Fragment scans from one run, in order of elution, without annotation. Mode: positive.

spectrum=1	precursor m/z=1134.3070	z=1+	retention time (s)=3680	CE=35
	326.0862=100
	633.2684=64
	983.2356=53
	1016.9247=53
	469.3087=33
	632.1843=28
	1116.4921=27
	843.2727=24
	991.8704=24
	971.2177=22
	845.0139=19
	633.9177=14

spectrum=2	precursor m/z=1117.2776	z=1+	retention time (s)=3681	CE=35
	705.1786=100
	1020.7866=95
	954.3704=73
	648.0604=61
	1099.4922=57
	706.3151=46
	1018.3024=39
	692.5095=37
	1019.4521=36
	987.4948=27
	617.7145=26
	812.3717=24
	1027.2649=21
	529.1966=19
	905.4103=19
	1054.3977=18
	505.1761=18
	932.0261=17
	769.9844=16
	687.1829=14
	923.4669=14
	696.5676=13

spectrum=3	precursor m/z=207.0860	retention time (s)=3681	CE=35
	189.0217=100
	151.0452=83
	133.0092=45
	129.0101=27
	145.0537=25
	88.9482=22
	146.9310=20
	176.0517=20
	178.9929=7
	110.9368=6
	160.9189=6
	174.9822=4
	177.0955=4
	191.0231=4

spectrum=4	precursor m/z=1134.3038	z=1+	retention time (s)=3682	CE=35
	1116.6348=100
	632.2422=87
	631.4210=78
	891.4012=64
	1115.5106=49
	466.1062=42
	656.5541=40
	1074.3003=37
	957.3853=36
	1090.2484=35
	1012.0927=30
	952.3657=29
	799.1602=21
	953.1454=18
	350.1898=14

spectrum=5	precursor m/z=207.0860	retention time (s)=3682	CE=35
	150.9618=100
	188.9679=99
	133.0379=50
	128.9825=31
	145.0484=30
	146.9582=24
	88.9909=21
	176.1194=20
	177.0554=8
	111.0238=8
	178.8991=8
	68.9618=7
	191.0288=6
	192.0675=6
	165.1710=5
	123.0251=4

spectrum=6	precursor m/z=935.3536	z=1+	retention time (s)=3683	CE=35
	519.1414=100
	271.1530=38
	917.2652=14
	433.0757=6
	687.3996=5
	669.2921=5

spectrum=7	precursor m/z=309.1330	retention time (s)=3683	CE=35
	213.0420=100
	203.1360=39
	291.1353=21
	147.0667=11
	263.0591=8
	127.0079=8
	217.0558=8
	273.1295=8
	229.0800=7
	245.1314=6
	199.0878=5
	227.2354=5
	119.0794=5
	251.1707=4

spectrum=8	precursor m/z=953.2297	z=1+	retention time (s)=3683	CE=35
	608.2260=100
	790.0950=91
	936.6797=87
	605.7289=81
	395.0194=76
	703.5967=72
	908.7559=62
	921.8587=60
	823.3776=55
	477.2247=51
	462.9412=42
	487.1835=32
	819.3402=32
	801.2751=32
	747.8034=32
	534.0704=28
	365.9955=27
	845.9346=25
	910.5790=25
	659.9282=23
	778.4290=23
	936.0541=22

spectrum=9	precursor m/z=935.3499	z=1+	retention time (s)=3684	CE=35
	519.1877=100
	271.0871=49
	917.3244=16
	687.0674=15
	433.1589=11
	669.2249=9
	916.6929=7
	313.1749=5

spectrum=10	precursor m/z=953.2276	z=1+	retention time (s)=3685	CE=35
	774.4730=100
	918.1775=92
	610.2203=81
	804.4752=75
	505.4548=66
	541.8640=62
	936.6391=62
	828.3124=59
	935.3094=56
	910.3214=53
	726.3761=53
	790.0615=51
	775.1891=49
	395.1735=40
	434.2123=40
	892.2153=38
	434.9229=34
	858.8421=33
	396.0837=29
	791.1412=28
	792.4478=28
	907.9396=28

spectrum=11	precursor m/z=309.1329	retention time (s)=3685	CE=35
	213.0470=100
	203.0473=36
	291.2504=19
	146.9345=10
	245.0299=8
	229.1720=8
	263.1810=8
	217.1287=7
	199.0487=6
	273.0450=6
	126.9838=6
	119.0694=4

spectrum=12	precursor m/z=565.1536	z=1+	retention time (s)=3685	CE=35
	272.1239=100
	271.0226=69
	434.1428=53
	433.1721=23
	548.2266=13

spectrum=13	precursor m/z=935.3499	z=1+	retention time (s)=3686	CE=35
	520.0795=100
	519.0585=78
	271.0923=58
	918.1817=38
	272.1441=31
	688.2315=9
	705.0312=6
	900.4774=6
	670.1751=6
	738.5444=4
	892.3701=4

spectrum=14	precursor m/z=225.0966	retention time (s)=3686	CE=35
	207.0368=100
	209.0946=50
	183.8759=33
	183.1449=16
	197.0795=16
	178.9621=15
	188.9725=14
	164.9812=13
	181.0225=11
	104.9670=10
	162.8453=7
	146.9456=6
	193.0969=6
	148.9743=6
	167.1697=6
	137.0219=5
	123.0141=5
	151.0782=4

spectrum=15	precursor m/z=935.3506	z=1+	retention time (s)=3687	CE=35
	520.1056=100
	519.0970=98
	271.1005=85
	272.1247=55
	918.2018=51
	434.1258=10
	433.1038=10
	670.4344=10
	688.5034=9
	669.5853=8
	313.2148=8
	687.5980=7
	892.4357=7
	861.2385=5

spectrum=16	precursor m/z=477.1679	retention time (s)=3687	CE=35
	285.1432=100
	268.0710=12

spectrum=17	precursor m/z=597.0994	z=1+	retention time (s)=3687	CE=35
	433.0912=100
	553.0906=97
	579.5026=29
	389.0262=27
	465.2012=15
	511.1300=13
	302.0669=13
	399.2110=11
	303.0135=11
	417.4450=10
	434.1476=9
	578.8773=8
	301.3295=7
	241.1705=7
	450.3140=7
	300.6895=6
	509.1639=6
	577.9235=5
	530.4324=5
	494.2066=5
	306.2912=5
	570.7001=4

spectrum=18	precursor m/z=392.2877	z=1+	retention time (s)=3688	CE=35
	148.9470=100
	149.9763=49
	374.1584=44
	279.1198=36
	374.8426=33
	280.0681=29
	356.2947=24
	357.2450=23
	260.9571=14
	194.9454=9
	263.3310=8
	333.1464=8
	188.0559=8
	189.0557=7
	295.3174=7
	343.2231=7
	245.9579=7
	299.8834=6
	367.7761=6
	348.3656=6
	115.0990=5
	303.2645=5

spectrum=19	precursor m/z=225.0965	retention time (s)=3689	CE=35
	206.9933=100
	209.0711=64
	183.9666=31
	188.9953=18
	208.0094=17
	197.0597=15
	179.0515=14
	181.1051=13
	165.0112=8
	182.9268=8
	147.0850=8
	123.1384=7
	150.9050=6
	167.1436=6
	195.0389=6
	161.0792=6
	109.0213=5
	104.9641=5
	210.9523=5
	100.0860=5

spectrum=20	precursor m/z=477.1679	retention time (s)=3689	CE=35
	285.0287=100
	268.0783=10

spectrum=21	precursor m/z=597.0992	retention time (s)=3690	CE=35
	433.0652=100
	553.1286=49
	579.3756=28
	389.0696=24
	271.0607=16
	578.6608=15
	511.2537=15
	587.8285=14
	435.0707=14
	301.1265=12
	524.6932=12
	302.0792=10
	543.0673=7
	416.4401=7
	538.4370=6
	181.0462=6
	216.1434=6
	445.5132=5
	526.0622=5
	509.2170=5
	341.1917=5
	580.4318=5

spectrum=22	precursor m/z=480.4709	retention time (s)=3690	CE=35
	462.2717=100
	463.1987=60
	420.2552=40
	423.4154=40
	288.3130=23
	437.1296=17
	367.3521=17
	215.1265=17
	436.3066=16
	445.1014=16
	389.3250=15
	348.3927=14
	346.2902=13
	335.1093=13
	285.3439=13
	217.0971=13
	388.1964=12
	305.1301=12
	386.6538=12
	359.0769=12
	433.3196=11
	418.3219=11

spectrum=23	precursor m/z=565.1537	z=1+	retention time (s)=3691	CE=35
	271.0232=100
	433.0078=43

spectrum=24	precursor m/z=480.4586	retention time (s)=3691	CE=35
	462.1579=100
	463.2413=48
	288.1520=41
	423.3720=41
	471.4820=38
	444.8927=37
	287.0703=27
	464.2170=24
	346.1130=24
	397.6798=23
	286.2592=19
	398.9005=18
	458.6744=16
	365.3678=15
	331.3113=14
	367.3723=14
	450.6566=14
	319.1656=13
	436.8786=12
	437.7746=12
	370.4413=12
	320.2656=12

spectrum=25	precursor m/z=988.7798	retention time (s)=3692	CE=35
	908.8911=100
	905.1146=82
	859.5765=59
	970.0414=48
	909.8767=27
	944.5072=20
	802.3046=20
	743.0883=15
	826.3568=12
	642.4042=12
	613.4843=10
	775.0869=9
	744.4187=8
	774.1664=8
	812.0416=8
	841.8673=8
	771.5140=7
	725.2332=7
	700.2674=7
	388.3837=6
	496.3023=6
	693.1649=6

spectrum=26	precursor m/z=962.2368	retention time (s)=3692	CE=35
	918.0756=100
	832.7975=73
	939.9358=72
	800.9233=59
	799.9940=56
	713.2758=51
	881.1125=46
	781.5523=44
	716.4182=38
	910.4295=37
	786.2554=35
	798.6165=32
	901.7660=25
	944.3511=24
	517.4488=18
	555.6469=18
	943.4844=16
	917.3816=16

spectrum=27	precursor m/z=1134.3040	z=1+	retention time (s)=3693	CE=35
	1081.1445=100
	577.1657=64
	1116.6445=61
	755.6554=53

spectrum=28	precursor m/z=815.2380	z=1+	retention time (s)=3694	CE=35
	651.1163=100
	271.1332=9
	797.0942=9
	287.2696=5
	519.2811=5

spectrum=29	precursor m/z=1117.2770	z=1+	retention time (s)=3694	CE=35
	1099.9558=100
	893.0234=93
	617.4680=80
	599.1532=69
	843.4265=66
	1074.6085=54
	567.4950=51
	618.4509=50
	1013.4355=40
	988.3002=24
	856.4624=17

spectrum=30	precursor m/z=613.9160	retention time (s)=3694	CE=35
	596.2585=100
	595.0883=97
	569.2578=41
	479.3547=34
	532.2917=29
	511.3401=29
	570.3786=22
	429.1065=19
	311.3433=18
	451.1034=18
	437.1035=17
	384.4615=17
	459.6753=17
	536.1400=14
	407.4966=14
	526.4732=14
	329.2351=13
	494.0979=13
	581.4400=12
	295.1127=12
	509.7607=11
	582.2548=11

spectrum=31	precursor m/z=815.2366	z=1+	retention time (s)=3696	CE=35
	651.0922=100
	271.0613=5
	797.0204=4

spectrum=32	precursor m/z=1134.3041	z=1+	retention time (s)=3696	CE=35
	1091.5364=100
	875.1556=80
	809.9668=74
	834.4868=60

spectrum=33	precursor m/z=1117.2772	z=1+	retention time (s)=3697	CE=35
	617.0071=100
	1099.6848=84
	766.7934=82
	590.0405=81
	955.0497=79
	894.5775=74
	453.2405=67
	599.1520=60
	338.2350=48
	961.0576=46
	841.5402=46
	617.8540=31
	649.4788=25
	816.3452=23
	731.0049=23
	872.0018=23

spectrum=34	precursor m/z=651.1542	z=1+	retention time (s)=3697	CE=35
	271.0725=100
	519.0706=57
	433.0684=5
	564.9865=5

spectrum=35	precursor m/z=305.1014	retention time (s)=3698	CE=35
	202.9725=100

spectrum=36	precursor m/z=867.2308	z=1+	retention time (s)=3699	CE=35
	850.3033=100
	836.2065=64
	706.2874=58
	838.0082=44
	692.5236=42
	824.6287=34
	825.4222=20
	594.8414=18
	519.9816=18
	849.5354=14
	359.9771=10
	704.0545=10

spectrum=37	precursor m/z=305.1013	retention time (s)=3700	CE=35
	203.0175=100

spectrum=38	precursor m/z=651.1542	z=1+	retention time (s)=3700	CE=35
	271.0389=100
	521.1218=93
	272.0732=77
	273.1826=56
	520.1758=37
	519.2009=22
	566.9377=11
	635.1250=9
	434.2726=7
	475.2055=6
	477.1761=5
	435.2829=5

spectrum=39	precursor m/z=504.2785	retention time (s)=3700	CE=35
	486.2075=100
	487.2307=70
	468.2807=50
	446.2365=27
	493.0197=26
	469.1867=25
	203.2561=20
	180.9678=17
	250.1965=17
	357.3509=16
	488.4071=16
	440.7826=15
	414.6620=15
	301.1332=14
	428.0719=12
	413.8580=11
	337.3557=11
	423.1795=10
	157.1725=10
	394.7188=10
	471.4571=10
	265.0520=9

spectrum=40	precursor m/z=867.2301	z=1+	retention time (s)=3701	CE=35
	705.5156=100
	495.0553=81
	512.3264=32
	738.3199=31
	721.3804=30
	668.9592=26
	824.2982=25
	652.2665=23
	395.1808=23
	676.2582=21
	410.9296=18
	753.2762=17
	716.2040=15
	849.6226=15
	608.4514=14
	703.0761=13
	706.6324=13

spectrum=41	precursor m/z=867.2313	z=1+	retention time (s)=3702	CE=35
	849.2534=100
	823.4975=100
	704.7127=56
	687.5718=38
	529.1145=37
	764.3335=36
	285.9143=36
	812.3443=35
	734.9745=34
	678.5562=26
	829.6185=25
	426.8638=25
	738.2092=24
	743.5716=23
	680.2142=20
	848.2065=19
	637.4874=15
	471.5146=14
	705.5917=14
	733.2253=14
	255.2674=12
	770.4680=12

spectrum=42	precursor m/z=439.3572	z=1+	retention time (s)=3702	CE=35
	191.2289=100
	203.1064=32
	393.3823=30
	421.2859=25
	249.0451=12
	217.2143=11
	247.2043=7
	201.1073=6
	365.1455=6
	315.1853=6
	261.2442=5
	245.2379=5
	205.1994=4
	379.2169=4

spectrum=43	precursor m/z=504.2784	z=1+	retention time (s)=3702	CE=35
	486.2433=100
	468.3814=34
	495.2884=23
	272.2327=23
	487.3194=22
	301.0981=14
	249.1794=12
	469.2848=11
	179.0532=11
	472.9005=10
	369.4364=9
	430.6743=8
	365.6506=8
	386.9690=8
	427.0148=6
	457.7581=6
	357.2242=6
	342.2595=6
	405.1094=6
	411.3150=6
	279.0848=5
	406.4283=5

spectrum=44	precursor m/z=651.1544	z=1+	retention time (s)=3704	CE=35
	271.0402=100
	272.0563=90
	520.1226=83
	519.2493=41
	566.0901=9
	434.1483=8

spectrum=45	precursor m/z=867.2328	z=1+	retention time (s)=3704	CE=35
	849.2873=100
	705.4849=83
	781.6525=70
	519.1487=67
	396.3488=65
	728.2493=60
	349.1972=51
	822.6097=51
	704.6522=49
	301.3008=44
	525.0919=39
	540.1083=39
	795.2958=34
	567.5324=33
	828.3303=30
	675.2539=28
	643.5588=26
	819.4158=26
	605.2465=25
	735.3788=25
	823.5501=25
	792.2314=22

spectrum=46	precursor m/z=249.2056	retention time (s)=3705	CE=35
	173.1287=100
	114.9420=42
	231.0623=24
	116.9597=14
	175.0319=9
	207.1074=7
	100.8874=6
	193.0891=5
	202.9619=5

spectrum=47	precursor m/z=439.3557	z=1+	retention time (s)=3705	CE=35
	191.2107=100
	203.2151=43
	393.3481=33
	421.2594=30
	217.2349=21
	249.1374=16
	205.2498=8
	315.3307=8
	247.2594=7
	135.0434=7
	231.0545=7
	245.2594=6
	379.2450=5
	365.3923=5
	351.3093=5
	287.1389=5
	261.0685=4
	381.0312=4
	147.1345=4

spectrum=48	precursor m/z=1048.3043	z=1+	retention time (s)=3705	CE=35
	1012.5880=100
	868.3047=80
	849.3911=75
	886.5679=74
	885.2599=70
	398.1942=61
	811.3574=59
	733.3774=54
	869.6362=53
	788.4215=51
	867.1893=51
	901.1593=48
	919.3549=47
	738.0135=46
	581.1779=44
	753.4324=40
	1013.7816=35
	323.1241=32
	917.2175=30
	973.1113=28
	608.3805=22

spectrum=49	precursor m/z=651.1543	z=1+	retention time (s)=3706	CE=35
	271.0508=100
	272.0262=84
	520.2206=80
	519.1747=42
	566.1218=8
	434.1248=6

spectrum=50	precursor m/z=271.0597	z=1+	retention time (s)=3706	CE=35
	152.9500=100
	253.1017=67
	229.0334=40
	203.0705=39
	252.0740=31
	225.0317=22
	144.9497=19
	243.1773=16
	119.0143=13
	211.0827=9
	163.0921=7
	230.0682=7
	254.1198=7
	193.0806=6
	170.8645=6
	201.0671=5
	173.0551=5
	215.1020=5
	153.9564=5
	159.0155=5
	234.0549=5
	226.0475=5

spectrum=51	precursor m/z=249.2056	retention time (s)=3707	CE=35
	172.9092=100
	114.9575=34
	231.0106=18
	116.9027=13
	175.0486=8
	101.0356=6

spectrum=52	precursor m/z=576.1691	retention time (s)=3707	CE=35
	494.2100=100
	494.9494=76
	395.0786=13
	430.1464=7

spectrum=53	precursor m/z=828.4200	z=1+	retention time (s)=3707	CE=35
	616.3777=100
	810.4373=36
	451.1488=36
	666.4664=31
	762.7370=31
	730.6592=31
	615.3549=31
	409.2324=23
	793.1567=23
	671.3325=19
	676.0779=16
	738.2812=15
	694.2684=15
	656.3655=14
	562.5018=12
	770.9532=12
	811.3975=12
	783.8508=11
	270.9249=10
	303.3387=10
	547.2444=8
	434.2311=8

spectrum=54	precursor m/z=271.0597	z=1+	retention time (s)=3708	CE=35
	153.0260=100
	253.0739=79
	203.1156=42
	228.9993=36
	119.0335=21
	225.0226=19
	211.0203=17
	243.1120=17
	144.9434=16
	239.0837=9
	234.9288=8
	120.9721=8
	192.1890=6
	209.1001=6
	163.0570=6
	201.0860=6
	147.1644=6
	226.1866=5
	157.1862=5
	196.9872=5
	171.1093=5
	227.1935=5

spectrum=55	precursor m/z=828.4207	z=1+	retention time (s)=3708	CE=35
	810.3611=100
	616.4329=54
	793.2192=44
	469.1086=43
	752.4318=36
	648.5831=34
	447.3011=32
	511.3150=31
	291.2316=27
	694.5159=23
	737.6563=23
	535.4233=22
	784.2108=21
	486.2907=19
	666.2980=19
	546.1032=18
	483.0966=17
	518.2823=16
	451.4647=16
	472.7385=15
	643.6102=13
	324.9539=13

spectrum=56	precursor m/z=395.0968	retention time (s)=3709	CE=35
	146.9268=100
	377.1643=29
	231.0499=15
	291.2175=9
	119.0107=5
	213.0917=4

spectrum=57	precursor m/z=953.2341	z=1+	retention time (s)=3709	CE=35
	935.1363=100
	395.1738=82
	824.3969=75
	771.1769=73
	834.1168=71
	455.3306=68
	819.1474=67
	615.3264=60
	773.5141=57
	419.3036=40
	835.3282=36
	521.1297=31
	567.2331=30
	435.1885=26
	360.2174=24
	643.1552=22
	631.1227=21
	589.7968=16

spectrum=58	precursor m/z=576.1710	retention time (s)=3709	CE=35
	494.4733=100
	495.3930=10

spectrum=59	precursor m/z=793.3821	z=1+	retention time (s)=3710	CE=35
	451.3633=100
	415.3147=83
	433.3569=64
	307.2597=57
	469.4357=50
	631.1667=37
	468.7191=31
	341.2064=27
	233.2444=25
	349.3240=19
	347.2312=18
	539.4331=17
	775.0453=16
	361.1790=15
	309.2522=15
	275.2547=15
	599.0341=14
	613.1652=14
	293.2652=13
	251.0611=13
	403.2803=13
	749.6463=13

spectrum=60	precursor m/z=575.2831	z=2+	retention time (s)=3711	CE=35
	494.2319=100
	987.4605=29
	494.8826=4
	429.7278=4

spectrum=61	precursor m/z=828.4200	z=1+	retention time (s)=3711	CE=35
	301.1368=100
	667.1812=27
	810.9700=26
	519.3181=21
	617.1163=16
	377.2626=9
	653.2932=9
	286.1161=9
	449.3351=8
	615.4091=8
	434.1995=7
	786.3260=7
	766.1711=7
	641.6229=6
	695.1076=6
	513.1449=6
	784.1097=6
	419.4068=5
	502.0253=5
	706.9061=5
	551.3940=5
	584.0926=5

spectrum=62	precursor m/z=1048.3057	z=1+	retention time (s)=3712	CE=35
	885.3701=100
	867.5271=63
	900.3268=26
	1029.4094=25
	886.3193=24
	600.4174=23
	756.7100=19
	1030.4224=18
	737.6806=17
	629.1121=17
	739.3035=15
	868.4542=15
	1016.6495=15
	799.5170=14
	599.3510=12
	738.5374=12
	780.7167=11
	541.2483=11
	755.0102=10
	791.1516=10
	325.1901=10
	461.4868=7

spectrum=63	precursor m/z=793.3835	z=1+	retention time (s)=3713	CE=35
	451.3748=100
	415.2517=61
	433.3813=59
	307.2617=54
	469.2714=51
	341.1811=30
	349.3325=28
	631.1003=27
	377.3450=26
	323.1768=20
	277.1832=19
	299.2966=17
	775.2606=16
	359.3320=15
	275.0717=15
	612.8916=14
	716.9368=13
	245.2487=12
	237.2894=12
	658.8426=12
	397.2109=11
	241.0275=11

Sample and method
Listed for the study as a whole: Petroselinum crispum, blank sample
Acquired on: LTQ-FT (Thermo Fisher Scientific)
Sample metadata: cultivar: Paramount; treatment: greenhouse grown; tissue: shoot
Study: LC-MS analysis of parsley
Repository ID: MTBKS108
